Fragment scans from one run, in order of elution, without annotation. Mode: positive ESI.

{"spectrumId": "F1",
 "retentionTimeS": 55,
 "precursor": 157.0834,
 "mzs": [157.0860, 110.0766, 120.9816, 138.9847, 98.0154, 137.0219, 140.0785, 111.0817, 95.0784, 141.0560, 141.0883, 150.1674],
 "intensities": [100, 25, 25, 19, 18, 18, 18, 17, 17, 14, 12, 4]}

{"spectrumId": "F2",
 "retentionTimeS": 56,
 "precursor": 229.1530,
 "mzs": [229.1553, 86.0961, 188.0991, 152.1089, 116.0657, 127.0488, 213.0416, 182.0764, 211.1060, 167.0507, 170.1173, 95.0492, 149.0608, 151.0791, 210.0784, 193.0502, 192.1410, 83.0621],
 "intensities": [100, 30, 25, 21, 20, 20, 20, 19, 19, 16, 16, 14, 14, 14, 12, 11, 10, 8]}

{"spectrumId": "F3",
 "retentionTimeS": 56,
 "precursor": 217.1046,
 "mzs": [217.1030, 178.0998, 207.0586, 200.1424, 204.0606, 122.0705, 125.0411, 183.1233, 195.1255, 155.0730, 152.0328, 163.1129, 197.9789, 117.0752, 170.0472, 161.0719, 125.0946, 199.0816],
 "intensities": [100, 26, 23, 22, 22, 21, 21, 21, 19, 18, 17, 17, 17, 16, 16, 15, 14, 14]}

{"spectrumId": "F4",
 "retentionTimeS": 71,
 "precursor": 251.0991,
 "mzs": [86.0969, 101.0613, 104.0480, 207.1337, 103.0510, 154.0334, 217.1454, 205.0378, 166.0871, 237.0959, 209.7786],
 "intensities": [100, 68, 68, 66, 58, 53, 53, 50, 45, 45, 34]}

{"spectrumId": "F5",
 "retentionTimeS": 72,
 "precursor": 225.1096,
 "mzs": [225.1076, 207.1369, 151.0766, 137.0592, 113.0296, 202.9583, 191.1788, 143.0403, 128.0046, 136.9543, 151.1134, 177.0622, 206.0797, 161.1325, 167.0893, 178.1052, 190.1311, 127.1229],
 "intensities": [100, 47, 42, 28, 28, 25, 23, 22, 22, 21, 21, 20, 19, 18, 18, 18, 18, 16]}

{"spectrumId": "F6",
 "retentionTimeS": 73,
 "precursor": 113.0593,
 "mzs": [113.0621, 113.0974],
 "intensities": [100, 26]}

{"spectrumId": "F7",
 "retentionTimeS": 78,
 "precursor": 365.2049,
 "mzs": [188.0712, 205.0964, 183.0984, 189.0734, 139.1072, 143.1105, 166.0925, 207.1015, 130.0590, 201.0653, 286.0980, 251.1655, 363.1750, 206.0996, 187.9576, 164.0762, 170.0595, 202.0690],
 "intensities": [100, 54, 14, 14, 11, 10, 10, 10, 9, 9, 9, 8, 8, 8, 8, 8, 8, 8]}

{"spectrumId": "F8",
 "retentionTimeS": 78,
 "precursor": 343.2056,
 "mzs": [183.1001, 129.1024, 231.0938, 173.1023, 309.2132, 138.0592, 164.0864, 166.0796, 205.0838, 114.0889, 183.0749, 153.0885, 238.1523, 163.0625, 184.0927, 325.1689, 182.1173, 188.0612],
 "intensities": [100, 18, 15, 14, 14, 13, 12, 12, 12, 12, 12, 11, 11, 11, 11, 11, 10, 10]}

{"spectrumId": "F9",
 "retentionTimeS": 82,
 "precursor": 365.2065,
 "mzs": [188.0699, 205.0971, 206.0994, 253.1413, 188.1101, 146.0611, 189.0740, 144.0804, 146.0403, 184.1164, 206.0712, 186.1296, 168.0045, 120.0808, 252.1695, 117.0537, 170.0610, 251.1008],
 "intensities": [100, 80, 19, 19, 18, 18, 17, 13, 12, 12, 12, 12, 11, 11, 11, 11, 11, 11]}

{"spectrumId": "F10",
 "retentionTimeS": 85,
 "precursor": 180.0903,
 "mzs": [124.0481, 107.0803, 119.0423, 144.9858, 142.0870, 135.0894, 171.0852, 175.1175],
 "intensities": [100, 90, 90, 90, 77, 60, 43, 20]}

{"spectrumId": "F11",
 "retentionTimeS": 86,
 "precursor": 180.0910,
 "mzs": [177.9249, 171.0880, 142.9644, 168.0745, 161.0546, 125.0993, 147.0362, 122.0510, 123.0452, 126.0992, 170.0372],
 "intensities": [100, 87, 82, 82, 79, 74, 69, 62, 62, 59, 36]}

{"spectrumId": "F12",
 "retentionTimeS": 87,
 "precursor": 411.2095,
 "mzs": [183.0996, 251.1002, 251.1260, 235.0461, 118.0873, 243.0544, 251.1717, 212.0840, 319.1139, 110.0747, 253.1481, 316.0901, 136.0774, 238.1030, 251.0076, 111.0442, 184.1708, 225.1085],
 "intensities": [100, 23, 13, 12, 12, 11, 10, 10, 10, 10, 10, 10, 9, 9, 9, 9, 9, 9]}

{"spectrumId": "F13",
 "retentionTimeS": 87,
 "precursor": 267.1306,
 "mzs": [267.1308, 200.1010, 251.1149, 170.0632, 221.0662, 239.0689, 154.0880, 205.0780, 224.1444, 249.1265, 137.0618, 207.0877, 233.0748, 118.0904, 221.1255, 155.0734, 212.1391, 183.1075],
 "intensities": [100, 28, 26, 25, 24, 24, 21, 21, 21, 20, 19, 18, 18, 17, 17, 14, 13, 12]}

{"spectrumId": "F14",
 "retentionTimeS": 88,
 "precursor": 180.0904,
 "mzs": [180.0885, 171.0932, 147.0435, 135.0410, 138.0488, 157.9835, 95.0611, 124.0459, 144.1097, 163.0981, 149.9946, 109.1033, 121.0586, 143.0978, 135.0827, 162.8413],
 "intensities": [100, 54, 51, 49, 49, 45, 42, 39, 35, 35, 32, 28, 23, 21, 18, 13]}

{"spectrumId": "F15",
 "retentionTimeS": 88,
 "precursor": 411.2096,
 "mzs": [183.0994, 184.1022, 251.1014, 181.0693, 280.0935, 191.0389, 254.0584, 209.0843, 274.0967, 125.0548, 166.0899, 293.2120, 298.1465, 316.1504, 339.1342, 167.0692, 217.0753, 257.0062],
 "intensities": [100, 50, 50, 25, 23, 20, 20, 20, 20, 18, 18, 17, 17, 17, 17, 17, 17, 17]}

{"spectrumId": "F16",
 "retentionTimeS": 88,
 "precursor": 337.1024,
 "mzs": [337.1033, 188.0614, 268.0670, 226.1316, 240.9911, 101.0601, 318.1648, 183.1015, 224.1445, 272.0760, 84.0800, 206.0928, 165.0879, 158.9989, 193.1006, 301.1526, 136.0774, 225.1115],
 "intensities": [100, 46, 32, 31, 31, 29, 29, 28, 27, 27, 24, 22, 21, 20, 20, 20, 19, 19]}

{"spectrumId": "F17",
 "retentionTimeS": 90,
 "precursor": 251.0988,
 "mzs": [251.0961, 233.0807, 169.0180, 136.0773, 215.1721, 183.0993, 195.1453, 137.0592, 190.0903, 191.0690, 159.9922, 198.0941, 143.1097, 115.0736, 193.0865, 232.0724, 232.0997, 205.0806],
 "intensities": [100, 42, 31, 29, 28, 27, 27, 25, 25, 25, 24, 24, 22, 21, 21, 21, 21, 18]}

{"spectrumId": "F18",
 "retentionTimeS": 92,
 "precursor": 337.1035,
 "mzs": [337.1048, 181.0808, 183.0977, 193.0893, 210.1249, 291.0163, 110.0767, 169.0854, 291.1250, 217.0751, 253.0022, 146.0585, 284.0936, 177.0519, 206.0910, 182.0391, 219.1102, 115.0373],
 "intensities": [100, 63, 41, 28, 26, 25, 23, 22, 22, 21, 21, 21, 21, 19, 19, 18, 18, 18]}

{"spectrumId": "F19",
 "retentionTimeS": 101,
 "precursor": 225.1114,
 "mzs": [225.1077, 99.0454, 114.0953, 152.0600, 199.0594, 132.0193, 189.1277, 167.1024, 139.0764, 207.1029, 208.1031, 150.0896, 182.1143, 153.0931, 209.1618],
 "intensities": [100, 26, 24, 21, 21, 20, 19, 18, 17, 16, 15, 14, 12, 11, 11]}

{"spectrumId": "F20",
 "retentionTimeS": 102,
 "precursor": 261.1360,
 "mzs": [230.1257, 197.0457, 165.0876, 143.0929, 243.1225, 132.1017, 244.1177, 165.9844, 216.0464, 125.0480, 172.0607, 227.1604, 245.0515, 154.1249, 209.1244, 231.1419, 163.1182, 243.0479],
 "intensities": [100, 90, 88, 83, 80, 73, 73, 68, 68, 65, 65, 65, 65, 63, 63, 63, 60, 60]}

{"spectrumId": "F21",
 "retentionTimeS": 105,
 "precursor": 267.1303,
 "mzs": [267.1334, 245.0142, 248.1225, 237.1757, 250.1468, 130.0634, 209.0813, 250.1058, 231.1269, 251.2094, 214.1159, 191.0718, 263.0302, 206.2345, 129.1000, 201.1244, 251.0957, 166.0640],
 "intensities": [100, 19, 18, 16, 16, 15, 14, 13, 13, 13, 12, 11, 11, 10, 10, 10, 8, 6]}

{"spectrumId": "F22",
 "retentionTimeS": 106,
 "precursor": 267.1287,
 "mzs": [267.1318, 183.0992, 249.1774, 92.0504, 97.0655, 185.0228, 209.0263, 224.1202, 206.1542, 210.1161, 78.0069, 227.0244, 237.1203, 249.1428, 251.1649, 262.0200, 95.0881, 221.1843],
 "intensities": [100, 19, 16, 15, 15, 15, 15, 15, 14, 14, 14, 14, 13, 13, 13, 13, 11, 6]}

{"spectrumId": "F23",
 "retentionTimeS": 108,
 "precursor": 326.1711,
 "mzs": [326.1711, 129.1045, 183.9951, 283.2081, 152.0944, 235.7853, 197.0876, 114.0919, 158.1035, 240.0859, 120.0854, 281.1808, 277.1613, 282.1662, 303.2016, 165.1005, 263.1917, 302.0341],
 "intensities": [100, 25, 25, 22, 21, 21, 19, 18, 18, 18, 17, 16, 16, 16, 16, 15, 15, 15]}

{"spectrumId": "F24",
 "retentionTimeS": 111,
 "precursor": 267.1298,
 "mzs": [267.1277, 189.0920, 231.0510, 231.1569, 181.1212, 124.0788, 153.0537, 249.1208, 251.1208, 265.1400, 180.1389, 147.0722, 143.1095, 187.0928, 231.1267, 183.0992],
 "intensities": [100, 29, 25, 25, 24, 22, 22, 21, 21, 21, 20, 19, 18, 17, 17, 16]}

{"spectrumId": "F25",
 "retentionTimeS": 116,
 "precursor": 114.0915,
 "mzs": [114.0915, 114.1206, 114.3121],
 "intensities": [100, 10, 4]}

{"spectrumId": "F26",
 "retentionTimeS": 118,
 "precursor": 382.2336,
 "mzs": [382.2334, 223.0940, 364.2229, 364.1848, 115.0735, 327.1175, 380.1890, 293.0989, 193.0476, 183.1005, 343.1723, 241.1359, 266.1201, 280.1196, 280.1696, 307.1080, 173.0940, 255.1064],
 "intensities": [100, 26, 19, 18, 16, 15, 15, 14, 13, 13, 13, 12, 12, 12, 12, 12, 12, 12]}

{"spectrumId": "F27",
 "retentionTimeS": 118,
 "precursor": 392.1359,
 "mzs": [303.0869, 223.0941, 151.0384, 166.0529, 219.1542, 304.0883, 311.1697, 232.1298, 251.0765, 123.0415, 241.0772, 113.0593, 107.0823, 121.0649, 165.0543, 299.1164, 111.0818, 223.2267],
 "intensities": [100, 45, 35, 31, 30, 26, 26, 25, 25, 25, 25, 23, 22, 21, 21, 21, 20, 19]}

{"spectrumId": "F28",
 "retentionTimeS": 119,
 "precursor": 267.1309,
 "mzs": [267.1303, 201.0903, 249.1270, 245.0450, 183.1099, 190.1093, 249.0767, 86.0950, 262.1586, 121.0824, 181.0997, 225.0394, 189.0536, 208.1002, 233.2173, 251.0765, 195.0728, 169.0930],
 "intensities": [100, 27, 24, 22, 20, 20, 20, 19, 19, 17, 17, 17, 17, 16, 16, 16, 16, 15]}

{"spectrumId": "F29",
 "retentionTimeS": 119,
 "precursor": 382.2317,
 "mzs": [382.2290, 223.0911, 279.1305, 371.2107, 380.1093, 195.1006, 181.0836, 171.0564, 223.1143, 223.1404, 338.1880, 364.2288, 125.1013, 209.1472, 223.0511, 237.1202, 263.0912, 277.1013],
 "intensities": [100, 39, 24, 23, 22, 21, 20, 19, 18, 18, 18, 18, 18, 17, 17, 17, 17, 17]}

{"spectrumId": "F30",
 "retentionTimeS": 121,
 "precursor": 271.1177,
 "mzs": [271.1176, 228.1142, 229.0881, 229.1154, 251.1365, 249.0485, 228.2202, 183.0560, 212.0691, 252.0836, 226.0936, 132.0330, 139.0834, 199.0790, 212.0941, 230.0923, 254.1481, 211.0900],
 "intensities": [100, 32, 21, 18, 16, 15, 15, 14, 14, 14, 13, 13, 12, 12, 12, 12, 12, 12]}

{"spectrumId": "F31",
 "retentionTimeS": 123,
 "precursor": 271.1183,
 "mzs": [271.1202, 228.1123, 193.0918, 212.0729, 186.0970, 207.0414, 209.0320, 226.0886, 227.0874, 171.0667, 207.0816, 234.1122, 217.0777, 111.0461, 198.0721, 247.0348, 254.0990, 106.0461],
 "intensities": [100, 24, 13, 10, 9, 9, 9, 9, 9, 9, 8, 8, 8, 7, 7, 7, 7, 7]}

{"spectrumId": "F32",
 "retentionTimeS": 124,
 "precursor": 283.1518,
 "mzs": [283.1486, 245.0450, 264.0752, 183.0667, 190.1340, 224.1320, 205.0832, 222.9856, 266.1558, 224.1678, 165.0952, 183.0964, 110.0745, 193.0559, 265.1448, 281.0903, 174.0463, 267.1281],
 "intensities": [100, 15, 15, 14, 14, 13, 13, 13, 13, 11, 11, 11, 11, 10, 10, 10, 9, 9]}

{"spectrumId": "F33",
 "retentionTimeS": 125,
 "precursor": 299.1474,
 "mzs": [299.1486, 297.1465, 116.0690, 283.1754, 201.1241, 173.0887, 177.1073, 118.0620, 185.0931, 279.1371, 107.0905, 153.0535, 227.0963, 282.1229, 284.1871, 109.0655, 127.0601, 133.0853],
 "intensities": [100, 56, 51, 50, 35, 34, 30, 29, 29, 29, 26, 26, 25, 25, 25, 24, 24, 24]}

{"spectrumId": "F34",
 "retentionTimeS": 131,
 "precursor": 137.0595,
 "mzs": [137.0608, 122.0381],
 "intensities": [100, 18]}

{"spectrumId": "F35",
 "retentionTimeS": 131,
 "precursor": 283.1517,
 "mzs": [283.1495, 99.0850, 175.0963, 168.0665, 197.0918, 166.0588, 201.0705, 273.1277, 114.0679, 223.1307, 253.0970, 147.0867, 177.0067, 213.1348, 253.1382, 265.1411, 120.0787, 160.0122],
 "intensities": [100, 29, 28, 25, 25, 25, 25, 25, 23, 23, 23, 22, 22, 22, 22, 22, 22, 21]}

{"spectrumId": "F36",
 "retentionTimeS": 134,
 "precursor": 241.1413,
 "mzs": [241.1389, 197.1308, 225.1494, 141.0869, 109.1031, 123.0848, 132.1026, 110.0704, 143.1071, 127.0580, 147.1157, 205.0834, 227.0995, 111.0525, 122.0992, 222.1658, 170.0188, 225.1231],
 "intensities": [100, 70, 45, 42, 40, 38, 36, 34, 34, 33, 33, 33, 33, 31, 31, 31, 30, 30]}

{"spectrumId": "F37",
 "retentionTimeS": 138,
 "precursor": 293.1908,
 "mzs": [202.1074, 193.1382, 102.0880, 293.1909, 164.0324, 252.0810, 283.0771, 123.1154, 216.1018, 273.0059, 109.1030, 221.1250, 266.0844, 103.0913, 124.1010, 141.0537, 229.1357, 253.0653],
 "intensities": [100, 92, 53, 47, 30, 25, 24, 23, 23, 23, 22, 22, 21, 20, 20, 19, 19, 19]}

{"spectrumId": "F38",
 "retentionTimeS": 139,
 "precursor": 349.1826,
 "mzs": [349.1852, 211.0746, 185.0817, 212.0768, 215.1128, 245.0936, 129.1021, 294.0954, 231.0822, 184.0841, 225.0893, 253.0870, 253.1129, 197.1254, 208.0687, 213.0871, 216.1077, 311.1424],
 "intensities": [100, 18, 14, 7, 7, 6, 5, 5, 5, 5, 5, 5, 5, 5, 5, 5, 5, 5]}

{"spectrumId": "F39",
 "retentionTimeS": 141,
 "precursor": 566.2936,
 "mzs": [251.1285, 453.1825, 313.1707, 269.0982, 389.8963, 168.0796, 252.1150, 466.1835, 486.8798, 231.1028, 449.1513, 277.0919, 305.1086, 339.1011, 182.0500, 229.0186, 253.1291, 316.0759],
 "intensities": [100, 35, 28, 28, 27, 26, 26, 26, 26, 24, 24, 23, 23, 23, 23, 23, 23, 23]}

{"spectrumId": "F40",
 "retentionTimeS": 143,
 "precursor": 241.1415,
 "mzs": [241.1442, 223.0957, 197.1294, 132.1002, 167.0956, 205.1278, 153.0980, 222.1064, 223.1345, 141.0576, 207.1447, 231.0903, 173.1176, 155.1054, 84.0653, 225.1171, 121.0986, 84.0434],
 "intensities": [100, 27, 25, 19, 18, 17, 16, 15, 15, 14, 13, 13, 12, 12, 11, 11, 11, 11]}

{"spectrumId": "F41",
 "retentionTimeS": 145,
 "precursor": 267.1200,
 "mzs": [267.1213, 207.1448, 83.0060, 237.1480, 139.0506, 165.0890, 126.0655, 253.1668, 195.0534, 175.1596, 203.1089, 208.1391, 224.1471, 217.1131, 205.0207, 265.1433, 183.1003, 187.1119],
 "intensities": [100, 24, 21, 20, 19, 18, 17, 17, 16, 15, 15, 15, 14, 14, 13, 13, 11, 10]}

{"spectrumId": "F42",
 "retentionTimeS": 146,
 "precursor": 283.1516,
 "mzs": [283.1491, 265.1461, 153.0611, 165.1132, 205.1205, 127.0782, 110.0683, 139.0788, 250.1120, 277.0418, 126.0990, 197.1254, 252.1159, 266.1495, 221.1666, 169.0801, 171.1138, 241.0495],
 "intensities": [100, 38, 17, 16, 16, 16, 15, 15, 15, 15, 13, 13, 13, 13, 12, 12, 12, 12]}

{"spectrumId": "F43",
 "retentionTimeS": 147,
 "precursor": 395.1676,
 "mzs": [393.2112, 209.0768, 373.0088, 177.1048, 232.1209, 275.1051, 283.0739, 193.0588, 183.0992, 201.0621, 209.1157, 213.1623, 311.0996, 325.2294, 86.0988, 201.1218, 281.1573, 125.0969],
 "intensities": [100, 27, 14, 13, 13, 12, 12, 12, 11, 11, 11, 11, 11, 11, 11, 11, 11, 10]}

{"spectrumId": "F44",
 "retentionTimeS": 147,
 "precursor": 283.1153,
 "mzs": [283.1166, 267.1604, 211.1016, 99.0454, 222.0144, 265.1394, 196.0782, 171.0720, 101.0592, 143.0809, 161.0947, 183.1019, 139.1187, 185.1664, 276.1375, 280.1663, 121.1066, 137.0943],
 "intensities": [100, 16, 13, 12, 12, 12, 11, 10, 10, 10, 10, 10, 10, 10, 10, 10, 9, 9]}

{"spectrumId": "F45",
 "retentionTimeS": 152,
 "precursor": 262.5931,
 "mzs": [251.0845, 217.1240, 252.0558, 133.1084, 123.1202, 155.1773, 96.0557, 177.0072, 247.1171, 99.0414, 110.9769, 171.1216, 189.0345, 120.0853, 155.1153, 159.0790, 185.0716, 203.0692],
 "intensities": [100, 36, 28, 27, 26, 26, 25, 25, 25, 24, 24, 24, 24, 24, 24, 24, 24, 24]}

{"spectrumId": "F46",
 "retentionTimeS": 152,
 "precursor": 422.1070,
 "mzs": [280.1667, 404.1071, 245.1387, 89.0469, 205.0891, 422.1074, 173.1019, 359.1965, 151.0401, 267.2031, 159.0740, 181.0864, 266.1949, 166.0588, 259.1236, 280.2030, 101.0793, 235.0793],
 "intensities": [100, 45, 29, 27, 27, 27, 26, 26, 25, 25, 24, 23, 23, 22, 22, 22, 21, 21]}

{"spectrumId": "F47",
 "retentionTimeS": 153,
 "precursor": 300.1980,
 "mzs": [300.1993, 102.0914, 202.1088, 123.1183, 193.1392, 217.1279, 216.1220, 263.1270, 203.1091, 242.1360, 145.0482, 183.1115, 193.1059, 121.0672, 152.1165, 202.2443, 135.0894, 138.0544],
 "intensities": [100, 61, 43, 38, 31, 29, 26, 22, 20, 19, 18, 18, 15, 14, 14, 14, 13, 13]}

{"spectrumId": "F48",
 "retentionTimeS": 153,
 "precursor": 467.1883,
 "mzs": [467.1914, 153.1260, 281.1364, 225.0903, 237.1170, 254.1342, 267.1584, 249.1052, 184.1517, 283.1465, 101.0613, 189.0565, 289.0999, 416.2202, 248.1067, 277.1215, 453.7292, 251.1278],
 "intensities": [100, 65, 44, 32, 28, 28, 28, 27, 26, 25, 24, 23, 23, 23, 23, 23, 23, 22]}

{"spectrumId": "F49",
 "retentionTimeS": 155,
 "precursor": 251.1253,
 "mzs": [251.1263, 215.1337, 87.0548, 192.1051, 115.0414, 159.0074, 193.0683, 211.0696, 233.1077, 209.0290, 120.0808, 111.0461, 160.0801, 217.1451, 243.1221, 192.0057, 143.1093, 165.1258],
 "intensities": [100, 32, 25, 25, 24, 24, 23, 23, 22, 21, 21, 20, 20, 20, 20, 19, 18, 18]}

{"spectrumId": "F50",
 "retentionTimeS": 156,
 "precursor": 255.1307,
 "mzs": [195.0992, 196.1063, 255.1325, 250.0989, 158.0431, 125.0989, 170.1224, 239.1082, 149.0639, 248.1313, 127.0757, 113.0232, 99.0809, 133.0828, 151.0398, 163.0797, 111.0796, 138.0868],
 "intensities": [100, 53, 39, 26, 25, 24, 24, 23, 22, 22, 21, 21, 20, 20, 19, 19, 18, 18]}

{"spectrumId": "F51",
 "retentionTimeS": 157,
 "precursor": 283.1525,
 "mzs": [283.1495, 265.1424, 247.1339, 137.0567, 95.0608, 267.1520, 101.0591, 125.0611, 193.1165, 197.1167, 211.0608, 267.1018, 229.0601, 123.0846, 249.1441, 266.1274, 183.0423, 209.1095],
 "intensities": [100, 31, 23, 17, 17, 15, 14, 14, 14, 14, 14, 14, 13, 13, 12, 12, 12, 12]}

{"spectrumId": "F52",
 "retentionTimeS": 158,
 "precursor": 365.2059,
 "mzs": [365.2072, 329.1850, 347.1972, 234.1200, 143.1084, 120.0827, 139.0506, 125.0945, 363.2097, 121.0999, 221.1058, 93.0657, 131.0735, 203.0775, 247.1464, 178.1264, 95.0609, 123.0847],
 "intensities": [100, 18, 17, 14, 13, 10, 10, 9, 9, 8, 8, 7, 7, 7, 7, 7, 7, 7]}

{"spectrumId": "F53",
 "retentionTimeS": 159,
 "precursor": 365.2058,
 "mzs": [234.1232, 365.2066, 235.1258, 347.1920, 349.2026, 139.0496, 303.1387, 353.6768, 270.1309, 175.1172, 342.0146, 183.0707, 161.0542, 234.0421, 258.1593, 150.0406, 167.0429, 236.1367],
 "intensities": [100, 64, 25, 19, 18, 17, 12, 12, 12, 12, 12, 11, 11, 11, 11, 10, 10, 10]}

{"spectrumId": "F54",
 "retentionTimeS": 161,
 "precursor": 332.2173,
 "mzs": [201.1217, 173.1302, 303.0842, 149.0643, 209.1193, 243.1097, 175.0619, 259.1138, 294.2146, 167.0687, 127.1117, 132.1061, 196.1032, 88.1003, 91.0575, 96.0889, 113.0593, 113.0974],
 "intensities": [100, 65, 34, 29, 29, 25, 22, 22, 22, 22, 21, 20, 20, 19, 19, 19, 19, 19]}

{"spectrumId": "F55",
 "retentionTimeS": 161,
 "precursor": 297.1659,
 "mzs": [297.1677, 183.1071, 209.0838, 156.1213, 162.0743, 236.1306, 152.1089, 295.1951, 280.1361, 288.0880, 139.0551, 151.0253, 279.1180, 173.1385, 255.0745, 281.0869, 93.0734, 123.0849],
 "intensities": [100, 45, 27, 25, 22, 22, 22, 22, 21, 21, 19, 19, 19, 18, 18, 18, 18, 18]}

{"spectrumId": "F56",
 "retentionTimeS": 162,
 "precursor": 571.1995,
 "mzs": [181.0503, 325.1547, 343.1049, 182.0507, 565.0841, 341.0941, 337.1340, 249.1146, 400.1501, 267.1594, 328.1838, 480.9551, 543.6289, 232.0990, 328.1225, 523.2857, 567.0646, 313.1288],
 "intensities": [100, 38, 33, 31, 25, 24, 22, 22, 20, 20, 20, 19, 19, 18, 18, 18, 18, 18]}

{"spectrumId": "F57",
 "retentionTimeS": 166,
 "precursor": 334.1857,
 "mzs": [334.1846, 113.0612, 199.1447, 108.0861, 270.1277, 237.1570, 99.0453, 215.1426, 139.1034, 168.1387, 269.0454, 185.1691, 321.0372, 111.0797, 151.0718, 332.6623, 109.0656, 112.0802],
 "intensities": [100, 13, 9, 7, 6, 6, 5, 5, 5, 5, 5, 5, 5, 5, 5, 5, 4, 4]}

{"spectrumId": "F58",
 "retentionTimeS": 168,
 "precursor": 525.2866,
 "mzs": [525.2883, 181.0481, 281.1329, 283.1506, 309.1458, 267.1575, 291.1157, 343.1015, 219.1022, 129.1020, 185.0779, 282.1374, 139.0716, 238.1149, 286.0905, 293.1363, 296.0690, 194.0588],
 "intensities": [100, 56, 31, 20, 19, 16, 15, 15, 13, 13, 12, 12, 9, 9, 9, 9, 9, 8]}

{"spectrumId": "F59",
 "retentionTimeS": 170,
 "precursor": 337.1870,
 "mzs": [337.1854, 189.0809, 277.1454, 141.1199, 168.0793, 319.1797, 175.0540, 200.0410, 181.1345, 206.0569, 284.1939, 138.1268, 177.0611, 278.1664, 235.1324, 99.0790, 139.1156, 181.0943],
 "intensities": [100, 24, 19, 18, 17, 16, 15, 15, 15, 15, 14, 14, 14, 14, 13, 13, 13, 13]}

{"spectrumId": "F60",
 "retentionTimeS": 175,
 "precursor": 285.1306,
 "mzs": [285.1306, 223.0630, 101.0612, 197.1029, 221.1132, 207.1045, 247.0881, 267.1209, 253.2490, 171.1059, 181.0836, 133.0532, 143.0856, 147.1165, 161.1351, 184.0975, 195.0975, 265.2210],
 "intensities": [100, 11, 9, 9, 9, 9, 9, 9, 8, 8, 8, 8, 8, 8, 8, 8, 8, 8]}

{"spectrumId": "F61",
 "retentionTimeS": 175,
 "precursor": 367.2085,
 "mzs": [367.2129, 193.0903, 151.1110, 173.1647, 211.1016, 159.1015, 255.1318, 122.0991, 225.1081, 235.1006, 253.1825, 109.1030, 310.1763, 319.0706, 333.1687, 175.0831, 183.1107, 253.1327],
 "intensities": [100, 32, 30, 30, 30, 29, 29, 28, 27, 27, 27, 26, 26, 26, 26, 25, 24, 24]}

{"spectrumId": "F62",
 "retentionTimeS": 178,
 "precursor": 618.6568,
 "mzs": [618.6660, 189.0837, 175.0698, 612.6769, 203.0729, 377.1584, 554.0570, 118.0872, 413.2531, 540.1575, 614.3245, 483.2822, 130.1200, 185.1853, 368.6940, 433.2306, 172.1154, 612.6202],
 "intensities": [100, 28, 24, 24, 20, 20, 19, 18, 18, 18, 18, 17, 16, 16, 16, 16, 16, 16]}

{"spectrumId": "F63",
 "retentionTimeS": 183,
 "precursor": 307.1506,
 "mzs": [307.1521, 263.1090, 171.0670, 289.1411, 214.0198, 233.0108, 105.0683, 264.2104, 138.0427, 262.1911, 188.0421, 154.0953, 291.1055, 163.0725, 95.0455, 203.1062, 234.0975, 299.0960],
 "intensities": [100, 14, 13, 11, 9, 8, 8, 8, 7, 7, 7, 7, 7, 7, 6, 6, 6, 6]}

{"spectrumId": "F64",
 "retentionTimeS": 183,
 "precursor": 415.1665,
 "mzs": [355.1340, 181.0812, 356.1418, 181.0501, 315.0875, 173.0523, 235.1419, 259.0822, 217.1573, 232.0876, 250.1405, 235.0887, 222.0977, 396.1656, 113.0616, 254.1851, 294.0717, 183.0670],
 "intensities": [100, 34, 30, 24, 23, 21, 21, 21, 20, 20, 20, 20, 19, 19, 18, 18, 18, 18]}

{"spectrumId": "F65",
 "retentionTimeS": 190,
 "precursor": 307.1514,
 "mzs": [307.1528, 289.1505, 85.0413, 181.0488, 163.1155, 305.1202, 113.0591, 181.1212, 273.1770, 287.1324, 111.0839, 127.0714, 281.1638, 249.1551, 289.2047, 191.0659, 269.0879, 115.0692],
 "intensities": [100, 17, 17, 16, 12, 11, 10, 9, 9, 9, 9, 9, 9, 9, 9, 8, 8, 8]}

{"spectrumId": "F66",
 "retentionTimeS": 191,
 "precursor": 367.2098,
 "mzs": [367.2108, 365.1933, 323.2390, 349.1635, 207.1045, 349.2068, 304.0757, 137.0663, 208.0858, 351.2216, 236.1001, 266.1656, 246.1124, 259.0626, 333.1369, 85.0670, 165.0875, 230.1225],
 "intensities": [100, 60, 28, 28, 28, 25, 21, 20, 20, 20, 19, 19, 19, 18, 18, 18, 18, 18]}

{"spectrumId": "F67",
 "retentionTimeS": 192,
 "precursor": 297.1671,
 "mzs": [279.1364, 297.1655, 280.1499, 219.0834, 167.1434, 237.0894, 171.0745, 260.9700, 99.0817, 278.0634, 169.1266, 178.1298, 165.0891, 243.1750, 137.0942, 173.0625, 211.0593, 138.0893],
 "intensities": [100, 53, 42, 37, 34, 34, 33, 30, 28, 28, 27, 27, 27, 27, 24, 24, 24, 23]}

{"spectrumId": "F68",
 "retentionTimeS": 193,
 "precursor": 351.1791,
 "mzs": [351.1785, 349.1999, 193.0865, 121.0453, 109.0615, 231.0965, 317.1705, 85.0689, 267.0991, 103.0267, 219.1101, 169.1319, 228.0940, 274.1458, 334.2481, 151.0377, 123.1180, 190.1259],
 "intensities": [100, 20, 18, 18, 17, 16, 15, 14, 13, 13, 13, 12, 12, 12, 12, 12, 11, 11]}

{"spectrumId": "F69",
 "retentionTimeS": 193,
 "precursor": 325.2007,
 "mzs": [325.1960, 307.1605, 191.1047, 203.1061, 323.1800, 114.0930, 107.0906, 129.0886, 276.1277, 186.0591, 230.1287, 245.1481, 260.9928, 141.1319, 265.1401, 113.0594, 137.0943, 138.0965],
 "intensities": [100, 38, 30, 30, 30, 28, 26, 26, 26, 25, 25, 25, 25, 24, 24, 23, 22, 22]}

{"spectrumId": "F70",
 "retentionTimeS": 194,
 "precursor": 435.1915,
 "mzs": [435.1913, 139.0519, 107.0473, 253.1407, 121.0374, 225.1487, 123.1159, 433.2568, 181.1268, 283.1982, 419.1740, 120.0745, 121.0657, 148.0763, 397.2502, 398.2773, 401.1878, 417.2652],
 "intensities": [100, 29, 14, 14, 10, 8, 8, 7, 7, 7, 7, 7, 7, 7, 6, 6, 6, 6]}

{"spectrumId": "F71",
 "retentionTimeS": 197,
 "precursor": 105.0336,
 "mzs": [105.0338, 95.0445],
 "intensities": [100, 11]}

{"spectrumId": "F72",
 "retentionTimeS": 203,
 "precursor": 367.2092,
 "mzs": [367.2080, 251.1257, 365.1925, 309.1690, 349.1821, 350.1580, 293.1349, 291.1493, 228.1602, 249.1458, 253.1288, 93.0774, 252.1356, 365.3788, 195.1257, 273.1189, 99.0692, 271.1746],
 "intensities": [100, 52, 21, 20, 18, 15, 13, 12, 10, 9, 9, 9, 8, 8, 8, 8, 8, 8]}

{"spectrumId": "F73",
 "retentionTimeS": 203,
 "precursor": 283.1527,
 "mzs": [283.1501, 265.1377, 223.1375, 227.1245, 249.1083, 247.1320, 214.1245, 221.1163, 95.0493, 173.9834, 181.1174, 237.0958, 267.1113, 95.0804, 113.0594, 220.1460, 267.1830, 102.0648],
 "intensities": [100, 49, 41, 41, 26, 26, 25, 25, 24, 24, 24, 24, 24, 23, 23, 23, 23, 22]}

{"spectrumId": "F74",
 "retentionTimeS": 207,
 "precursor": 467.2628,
 "mzs": [467.2624, 465.2441, 295.1478, 449.2498, 449.2025, 447.2250, 169.0902, 265.1461, 391.2177, 131.0530, 183.9677, 442.1755, 305.2539, 333.2071, 377.2433, 407.1362, 465.6923, 405.2365],
 "intensities": [100, 68, 35, 35, 34, 30, 29, 29, 29, 28, 28, 28, 25, 25, 25, 25, 25, 25]}

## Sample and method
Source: Homo sapiens
Instrument: maXis
Preparation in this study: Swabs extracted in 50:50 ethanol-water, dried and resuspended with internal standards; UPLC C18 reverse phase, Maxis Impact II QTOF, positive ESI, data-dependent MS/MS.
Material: skin swab, upper back
Time: Week 9
Clinical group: healthy
Method: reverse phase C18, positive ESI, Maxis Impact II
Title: Lululemon clothes study
Tags: clothes, beauty
Accession: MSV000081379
